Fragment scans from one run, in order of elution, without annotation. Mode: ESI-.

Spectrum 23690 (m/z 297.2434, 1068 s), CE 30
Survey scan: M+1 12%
121.0296   11
297.2429   100

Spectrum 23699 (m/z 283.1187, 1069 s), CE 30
201.0253   100

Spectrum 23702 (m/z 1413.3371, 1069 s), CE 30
493.4816   85
1151.4340   100

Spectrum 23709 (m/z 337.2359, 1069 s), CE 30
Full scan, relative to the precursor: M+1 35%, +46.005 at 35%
166.0440   17
193.8579   15
255.2339   100
255.9028   19
337.2391   19

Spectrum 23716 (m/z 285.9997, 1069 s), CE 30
59.0138   100
123.8427   20

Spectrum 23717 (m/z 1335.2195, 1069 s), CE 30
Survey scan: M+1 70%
196.2298   99
465.1735   89
689.5020   90
1321.5931   100

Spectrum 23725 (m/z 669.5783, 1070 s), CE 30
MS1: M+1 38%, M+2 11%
88.0414   7
100.9337   5
241.2177   25
242.2213   12
253.2167   26
254.2215   15
270.2459   14
271.2495   7
337.3484   26
338.3504   28
356.3245   8
365.3473   6
366.3547   7
382.3709   18
383.3540   80
384.3565   100
391.3827   6
408.3843   7
409.3903   10
424.3837   4
426.3958   51
427.3985   74
438.3952   34
439.3993   64
603.5919   6
609.5856   10
633.6028   7
637.5978   9
651.6134   22

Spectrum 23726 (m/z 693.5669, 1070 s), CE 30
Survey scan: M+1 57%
76.8103   85
97.4373   76
100.9337   100
129.6825   82
396.1746   86
455.6982   74

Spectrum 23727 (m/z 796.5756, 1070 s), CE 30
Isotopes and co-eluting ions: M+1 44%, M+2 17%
97.0661   6
100.9335   100
101.9339   5
127.0013   4
158.9753   66
375.0289   4

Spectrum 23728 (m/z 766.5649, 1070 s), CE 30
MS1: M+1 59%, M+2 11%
100.9334   100
129.0564   9
138.8828   6
158.9756   75
594.8941   7

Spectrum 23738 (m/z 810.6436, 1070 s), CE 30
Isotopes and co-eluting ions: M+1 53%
141.0168   100
173.0468   13
185.0155   4
221.2753   5
479.1267   5
668.6155   24
696.8845   6

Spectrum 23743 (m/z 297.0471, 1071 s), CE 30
215.0939   100
277.8697   85

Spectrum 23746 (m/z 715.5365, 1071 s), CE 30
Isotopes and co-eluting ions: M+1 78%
93.3438   99
100.3753   97
126.8262   94
168.7948   100

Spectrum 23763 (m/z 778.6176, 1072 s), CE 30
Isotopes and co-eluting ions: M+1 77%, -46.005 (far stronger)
98.8881   36
136.5265   37
141.0169   100
353.0304   34

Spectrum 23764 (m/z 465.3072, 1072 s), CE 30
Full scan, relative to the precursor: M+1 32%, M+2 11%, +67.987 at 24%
59.0138   100
61.9885   16
167.8055   12
405.2865   27

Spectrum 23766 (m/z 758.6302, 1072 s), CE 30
89.0249   3
121.0296   4
281.2495   9
295.2643   24
309.2802   100
310.2832   7
448.3200   4
466.3297   10

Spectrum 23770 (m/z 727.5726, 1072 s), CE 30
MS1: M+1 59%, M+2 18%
253.2179   3
255.2323   4
283.2656   4
337.3484   3
383.3537   13
426.3943   9
438.3956   8
668.6202   100

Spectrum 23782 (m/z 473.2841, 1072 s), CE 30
50.9278   9
59.0140   29
61.9882   12
87.0091   11
97.0661   10
199.0650   10
309.7710   8
473.2817   100

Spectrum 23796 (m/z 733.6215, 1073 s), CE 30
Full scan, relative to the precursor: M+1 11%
158.9803   99
174.8242   93
284.2676   89
297.2455   100

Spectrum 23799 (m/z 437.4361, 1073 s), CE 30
61.9884   38
86.9666   17
90.8757   14
97.0661   22
121.0297   19
290.7619   15
437.4400   100

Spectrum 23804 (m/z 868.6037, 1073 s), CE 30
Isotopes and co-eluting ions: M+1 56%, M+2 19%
140.0113   4
267.2328   100
268.2353   4
281.2486   8
295.2639   43
311.2961   13
339.3261   31
536.3718   5
677.4477   4
786.6005   40
787.6107   9

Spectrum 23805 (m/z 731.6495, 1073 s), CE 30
281.2498   39
282.2525   22
283.2639   39
671.6326   100

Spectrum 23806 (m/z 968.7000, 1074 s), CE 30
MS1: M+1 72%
119.0356   11
141.0170   100
281.2478   7
646.6196   20
664.6268   19
826.6756   39
827.6971   10
848.6612   25

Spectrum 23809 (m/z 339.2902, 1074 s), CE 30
59.0138   12
339.2903   100

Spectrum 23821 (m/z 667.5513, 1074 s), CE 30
158.9755   6
220.0535   6
241.2179   15
253.2176   30
270.2448   13
337.3476   37
349.2092   6
364.3579   8
365.3553   9
382.3701   23
383.3537   100
408.3836   7
426.3950   62
438.3953   54
607.5851   30
632.5911   8

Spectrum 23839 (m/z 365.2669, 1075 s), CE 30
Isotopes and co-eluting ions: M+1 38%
55.9897   10
59.0139   18
96.9826   9
175.9323   9
201.0260   14
283.1927   11
283.2644   100
365.2698   22

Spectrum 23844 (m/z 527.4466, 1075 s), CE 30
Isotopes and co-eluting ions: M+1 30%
61.9884   11
121.0300   9
205.2210   6
412.2481   5
527.4474   100

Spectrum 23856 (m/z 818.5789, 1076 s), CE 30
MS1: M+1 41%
88.7907   49
148.9524   100
155.6226   56
274.0505   45
724.3280   53

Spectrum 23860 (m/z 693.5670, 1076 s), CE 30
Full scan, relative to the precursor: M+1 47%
85.7663   85
87.7512   82
96.7777   83
168.2565   81
197.2801   100

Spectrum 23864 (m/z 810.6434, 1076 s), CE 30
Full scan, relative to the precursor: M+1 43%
119.9699   24
141.0173   100
268.7698   23
281.2520   24
320.7475   21
336.9147   27
391.3599   23

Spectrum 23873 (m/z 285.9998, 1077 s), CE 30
59.0139   100
72.4585   17
152.4373   16

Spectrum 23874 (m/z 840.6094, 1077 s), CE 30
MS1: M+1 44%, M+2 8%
281.2486   100
295.2634   46
309.2802   52
362.8482   10
758.6084   69

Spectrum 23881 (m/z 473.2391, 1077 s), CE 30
59.0140   100
104.1429   36
143.0717   49
293.3541   41
402.7973   48

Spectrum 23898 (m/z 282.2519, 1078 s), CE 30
56.8821   7
101.8862   6
201.0256   16
282.2520   100

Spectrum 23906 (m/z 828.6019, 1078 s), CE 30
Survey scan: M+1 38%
89.0252   32
100.9340   60
101.0252   43
102.1370   31
158.9758   51
168.0434   100
215.7927   28
247.8997   27
281.2494   52
781.3063   33

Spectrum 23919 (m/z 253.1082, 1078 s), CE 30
56.0220   18
127.0772   25
171.1042   24
209.1549   100

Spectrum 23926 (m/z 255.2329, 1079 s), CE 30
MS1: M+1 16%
173.0453   1
255.2326   100

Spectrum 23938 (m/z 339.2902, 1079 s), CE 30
76.9275   8
89.0522   10
220.9795   10
339.2882   100

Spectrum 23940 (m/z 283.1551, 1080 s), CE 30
201.0241   100
283.1565   99

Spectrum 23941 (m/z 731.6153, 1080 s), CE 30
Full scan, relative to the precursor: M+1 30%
100.9335   43
281.2485   93
282.2526   100
283.2644   92
438.2085   45
453.9035   43

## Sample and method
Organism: Caenorhabditis elegans
Instrument: Thermo Orbitrap ID-X Tribrid
This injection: genotype: osm-8(dr170) mutant; material: whole worms (day 1 adults); time: day 1 adult; medium: NGM plates with OP50, 51 mM NaCl; method: negative mode lipidomics, C18; sample source: C.Elegans tissue
Dataset: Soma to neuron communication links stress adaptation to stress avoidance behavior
